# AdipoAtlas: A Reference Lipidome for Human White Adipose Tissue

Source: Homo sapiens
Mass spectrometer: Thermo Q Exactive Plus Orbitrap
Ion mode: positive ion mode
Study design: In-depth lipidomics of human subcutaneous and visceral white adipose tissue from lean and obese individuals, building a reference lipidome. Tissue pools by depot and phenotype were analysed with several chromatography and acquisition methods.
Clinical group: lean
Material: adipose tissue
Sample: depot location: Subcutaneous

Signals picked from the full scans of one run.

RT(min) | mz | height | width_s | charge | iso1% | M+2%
36.39 | 141.000 | 7.8e6 | 6 | - | - | -
36.39 | 217.089 | 1.8e6 | 114 | - | - | -
36.40 | 149.023 | 3.7e6 | 4 | - | - | -
36.40 | 214.085 | 2.7e6 | 18 | - | - | -
36.40 | 198.185 | 1.5e7 | 133 | - | - | -
36.40 | 105.954 | 1.9e6 | 4 | - | - | -
36.42 | 103.956 | 4.4e6 | 12 | - | - | -
36.45 | 100.076 | 4.2e6 | 38 | - | - | -
36.45 | 118.087 | 1.8e6 | 27 | - | - | -
36.46 | 158.027 | 2.5e7 | 3 | - | - | -
36.47 | 149.023 | 3.4e6 | 6 | - | - | -
36.48 | 164.013 | 2.1e6 | 11 | - | - | -
36.52 | 144.982 | 1.7e7 | 3 | - | - | -
36.53 | 158.027 | 2.6e7 | 4 | 1 | 7 | 5
36.53 | 141.000 | 8.2e6 | 9 | - | - | -
36.53 | 103.956 | 4.6e6 | 7 | - | - | -
36.54 | 216.085 | 1.5e7 | 17 | - | - | -
36.55 | 214.085 | 2.4e6 | 10 | - | - | -
36.63 | 103.956 | 4.5e6 | 5 | - | - | -
36.65 | 118.087 | 1.8e6 | 19 | - | - | -
36.66 | 158.027 | 2.8e7 | 4 | 1 | 7 | 4
36.66 | 216.086 | 1.4e7 | 10 | - | - | -
36.66 | 141.000 | 8.3e6 | 7 | - | - | -
36.66 | 149.023 | 3.3e6 | 7 | - | - | -
36.70 | 158.027 | 2.5e7 | 5 | - | - | -
36.71 | 149.023 | 3.2e6 | 2 | - | - | -
36.71 | 125.986 | 1.8e6 | 23 | - | - | -
36.72 | 177.055 | 2.1e6 | 6 | - | - | -
36.73 | 105.954 | 2.2e6 | 9 | - | - | -
36.74 | 141.000 | 8.1e6 | 13 | - | - | -
36.76 | 226.952 | 4.2e6 | 10 | - | - | -
36.76 | 159.011 | 2.3e6 | 86 | - | - | -
36.76 | 199.189 | 2.0e6 | 16 | - | - | -
36.77 | 100.076 | 4.0e6 | 17 | - | - | -
36.79 | 158.027 | 2.5e7 | 4 | 1 | 7 | -
36.80 | 149.023 | 3.3e6 | 7 | - | - | -
36.80 | 214.084 | 2.3e6 | 29 | - | - | -
36.82 | 214.095 | 2.5e6 | 95 | - | - | -
36.84 | 164.013 | 2.5e6 | 21 | - | - | -
36.84 | 177.055 | 2.2e6 | 6 | - | - | -
36.84 | 105.954 | 2.1e6 | 7 | - | - | -
36.85 | 144.982 | 1.7e7 | 11 | - | - | -
36.85 | 103.956 | 4.4e6 | 9 | - | - | -
36.86 | 216.085 | 1.5e7 | 44 | - | - | -
36.86 | 149.023 | 3.3e6 | 5 | - | - | -
36.88 | 159.030 | 1.8e6 | 12 | - | - | -
36.91 | 158.027 | 2.6e7 | 7 | - | - | -
36.91 | 144.982 | 1.5e7 | 2 | - | - | -
36.94 | 118.087 | 1.8e6 | 25 | - | - | -
36.96 | 103.956 | 4.6e6 | 8 | - | - | -
36.96 | 212.074 | 2.2e6 | 45 | - | - | -
36.97 | 144.982 | 1.7e7 | 12 | - | - | -
36.97 | 105.954 | 2.0e6 | 7 | - | - | -
36.99 | 149.023 | 3.4e6 | 4 | - | - | -
37.03 | 177.055 | 2.1e6 | 8 | - | - | -
37.06 | 103.956 | 4.3e6 | 4 | - | - | -
37.07 | 125.986 | 1.9e6 | 26 | - | - | -
37.10 | 158.027 | 2.5e7 | 7 | - | - | -
37.10 | 212.074 | 2.2e6 | 30 | - | - | -
37.10 | 214.084 | 2.4e6 | 15 | - | - | -
37.12 | 199.189 | 1.9e6 | 10 | - | - | -
37.14 | 103.956 | 4.3e6 | 2 | - | - | -
37.14 | 149.023 | 3.3e6 | 5 | - | - | -
37.16 | 214.094 | 1.8e6 | 22 | - | - | -
37.16 | 177.055 | 2.1e6 | 5 | - | - | -
37.17 | 105.954 | 1.9e6 | 7 | - | - | -
37.20 | 164.013 | 2.5e6 | 54 | - | - | -
37.22 | 214.085 | 2.5e6 | 8 | - | - | -
37.23 | 144.982 | 1.5e7 | 3 | - | - | -
37.23 | 149.023 | 3.3e6 | 4 | - | - | -
37.24 | 145.017 | 2.5e6 | 70 | - | - | -
37.24 | 177.055 | 2.0e6 | 6 | - | - | -
37.26 | 103.956 | 4.4e6 | 12 | - | - | -
37.26 | 105.954 | 2.0e6 | 3 | - | - | -
37.28 | 144.982 | 1.7e7 | 16 | - | - | -
37.29 | 149.023 | 3.4e6 | 3 | - | - | -
37.29 | 105.954 | 2.2e6 | 5 | - | - | -
37.31 | 159.011 | 2.4e6 | 40 | - | - | -
37.34 | 158.027 | 2.5e7 | 7 | - | - | -
37.36 | 149.024 | 2.9e6 | 4 | - | - | -
37.39 | 177.055 | 2.0e6 | 8 | - | - | -
37.40 | 198.185 | 1.5e7 | 74 | - | - | -
37.40 | 100.076 | 4.1e6 | 44 | - | - | -
37.40 | 149.023 | 3.5e6 | 4 | - | - | -
37.40 | 214.084 | 2.6e6 | 21 | - | - | -
37.40 | 125.986 | 1.8e6 | 9 | - | - | -
37.40 | 220.935 | 1.6e6 | 121 | - | - | -
37.41 | 158.027 | 2.5e7 | 6 | 1 | 6 | -
37.44 | 105.954 | 2.1e6 | 6 | - | - | -
37.46 | 146.980 | 8.2e6 | 86 | - | - | -
37.48 | 149.023 | 3.5e6 | 8 | - | - | -
37.51 | 199.189 | 2.4e6 | 5 | - | - | -
37.53 | 159.030 | 1.8e6 | 10 | 1 | 9 | 6
37.54 | 125.986 | 1.7e6 | 4 | - | - | -
37.55 | 158.027 | 2.5e7 | 6 | - | - | -
37.55 | 149.023 | 3.3e6 | 4 | - | - | -
37.55 | 105.954 | 2.2e6 | 5 | - | - | -
37.56 | 216.085 | 1.4e7 | 12 | - | - | -
37.56 | 141.000 | 7.8e6 | 19 | - | - | -
37.56 | 103.956 | 4.7e6 | 7 | - | - | -
37.58 | 125.986 | 1.9e6 | 2 | - | - | -
37.59 | 144.982 | 1.8e7 | 4 | - | - | -
37.60 | 158.027 | 2.6e7 | 4 | - | - | -
37.60 | 212.074 | 2.1e6 | 20 | - | - | -
37.65 | 118.087 | 1.8e6 | 29 | - | - | -
37.68 | 149.023 | 3.6e6 | 7 | - | - | -
37.69 | 159.030 | 1.8e6 | 4 | - | - | -
37.69 | 125.986 | 1.7e6 | 3 | - | - | -
37.70 | 144.982 | 1.8e7 | 13 | - | - | -
37.70 | 216.085 | 1.4e7 | 3 | - | - | -
37.70 | 105.954 | 2.2e6 | 7 | - | - | -
37.71 | 199.189 | 2.0e6 | 24 | - | - | -
37.73 | 103.956 | 4.7e6 | 7 | - | - | -
37.74 | 214.085 | 2.1e6 | 13 | - | - | -
37.76 | 149.023 | 3.3e6 | 7 | - | - | -
37.80 | 125.986 | 2.0e6 | 18 | - | - | -
37.80 | 118.087 | 1.8e6 | 28 | - | - | -
37.80 | 177.055 | 2.1e6 | 10 | - | - | -
37.81 | 226.952 | 4.4e6 | 107 | - | - | -
37.83 | 158.027 | 2.7e7 | 7 | - | - | -
37.83 | 141.000 | 8.1e6 | 13 | - | - | -
37.85 | 103.956 | 4.7e6 | 4 | - | - | -
37.85 | 214.084 | 2.7e6 | 26 | - | - | -
37.88 | 103.956 | 4.8e6 | 3 | - | - | -
37.93 | 144.982 | 1.8e7 | 10 | - | - | -
37.93 | 159.030 | 1.8e6 | 21 | - | - | -
37.95 | 212.074 | 2.1e6 | 8 | - | - | -
37.98 | 214.085 | 2.5e6 | 21 | - | - | -
38.01 | 146.980 | 8.5e6 | 19 | 1 | 6 | -
38.01 | 103.956 | 5.1e6 | 5 | - | - | -
38.01 | 214.095 | 2.5e6 | 64 | - | - | -
38.04 | 159.011 | 2.3e6 | 13 | - | - | -
38.05 | 100.076 | 4.3e6 | 47 | - | - | -
38.05 | 164.013 | 2.6e6 | 18 | - | - | -
38.05 | 145.017 | 2.5e6 | 42 | - | - | -
38.07 | 177.055 | 2.2e6 | 4 | - | - | -
38.07 | 199.189 | 2.0e6 | 2 | - | - | -
38.11 | 146.980 | 8.2e6 | 4 | - | - | -
38.11 | 164.013 | 2.1e6 | 4 | - | - | -
38.13 | 141.000 | 7.7e6 | 8 | - | - | -
38.13 | 149.023 | 3.5e6 | 8 | - | - | -
38.13 | 177.055 | 2.2e6 | 9 | - | - | -
38.15 | 158.027 | 2.6e7 | 4 | - | - | -
38.16 | 103.956 | 4.8e6 | 4 | - | - | -
38.16 | 212.074 | 2.2e6 | 12 | - | - | -
38.17 | 199.189 | 2.2e6 | 6 | - | - | -
38.18 | 164.013 | 2.0e6 | 5 | - | - | -
38.19 | 125.986 | 1.9e6 | 16 | - | - | -
38.21 | 149.023 | 3.2e6 | 3 | - | - | -
38.25 | 146.980 | 8.1e6 | 6 | - | - | -
38.25 | 164.013 | 2.5e6 | 10 | - | - | -
38.27 | 149.023 | 3.5e6 | 3 | - | - | -
38.28 | 214.084 | 2.4e6 | 16 | - | - | -
38.28 | 159.030 | 1.9e6 | 4 | - | - | -
38.30 | 177.055 | 2.1e6 | 9 | - | - | -
38.31 | 144.982 | 1.8e7 | 4 | - | - | -
38.31 | 149.023 | 3.3e6 | 4 | - | - | -
38.32 | 146.980 | 8.8e6 | 5 | - | - | -
38.38 | 198.185 | 1.5e7 | 25 | - | - | -
38.38 | 146.980 | 8.5e6 | 3 | 1 | 5 | -
38.39 | 159.011 | 2.6e6 | 5 | - | - | -
38.40 | 125.986 | 1.9e6 | 36 | - | - | -
38.41 | 149.023 | 3.4e6 | 11 | - | - | -
38.42 | 144.982 | 1.9e7 | 13 | 1 | 5 | 46
38.43 | 158.027 | 2.7e7 | 18 | 1 | 7 | -
38.43 | 216.085 | 1.5e7 | 71 | - | - | -
38.43 | 141.000 | 8.0e6 | 33 | - | - | -
38.43 | 105.954 | 2.5e6 | 17 | - | - | -
38.47 | 118.087 | 1.8e6 | 26 | - | - | -
38.49 | 158.027 | 2.7e7 | 12 | - | - | -
38.50 | 214.085 | 2.5e6 | 19 | - | - | -
38.50 | 146.980 | 8.6e6 | 4 | - | - | -
38.50 | 105.954 | 2.3e6 | 13 | - | - | -
38.52 | 177.055 | 2.1e6 | 9 | - | - | -
38.55 | 149.023 | 3.4e6 | 11 | - | - | -
38.58 | 214.095 | 2.4e6 | 57 | - | - | -
38.61 | 226.952 | 4.4e6 | 31 | - | - | -
38.61 | 212.074 | 2.1e6 | 21 | - | - | -
38.62 | 164.013 | 2.7e6 | 16 | - | - | -
38.62 | 159.011 | 2.3e6 | 9 | - | - | -
38.63 | 144.982 | 1.9e7 | 2 | - | - | -
38.63 | 146.980 | 8.9e6 | 9 | - | - | -
38.63 | 103.956 | 4.8e6 | 6 | - | - | -
38.65 | 214.084 | 2.4e6 | 9 | - | - | -
38.66 | 158.027 | 2.4e7 | 3 | - | - | -
38.69 | 103.956 | 5.1e6 | 2 | - | - | -
38.69 | 177.055 | 2.3e6 | 6 | - | - | -
38.69 | 100.076 | 4.0e6 | 28 | - | - | -
38.70 | 214.085 | 2.2e6 | 12 | - | - | -
38.72 | 141.000 | 7.7e6 | 4 | - | - | -
38.72 | 103.956 | 5.2e6 | 11 | - | - | -
38.73 | 158.027 | 2.7e7 | 10 | - | - | -
38.78 | 159.030 | 1.8e6 | 15 | - | - | -
38.81 | 177.055 | 2.2e6 | 4 | - | - | -
38.82 | 141.000 | 7.9e6 | 5 | - | - | -
38.82 | 105.954 | 2.3e6 | 5 | - | - | -
38.87 | 149.023 | 3.5e6 | 7 | - | - | -
38.89 | 214.084 | 2.7e6 | 12 | - | - | -
38.91 | 103.956 | 5.3e6 | 3 | - | - | -
38.91 | 105.954 | 2.2e6 | 4 | - | - | -
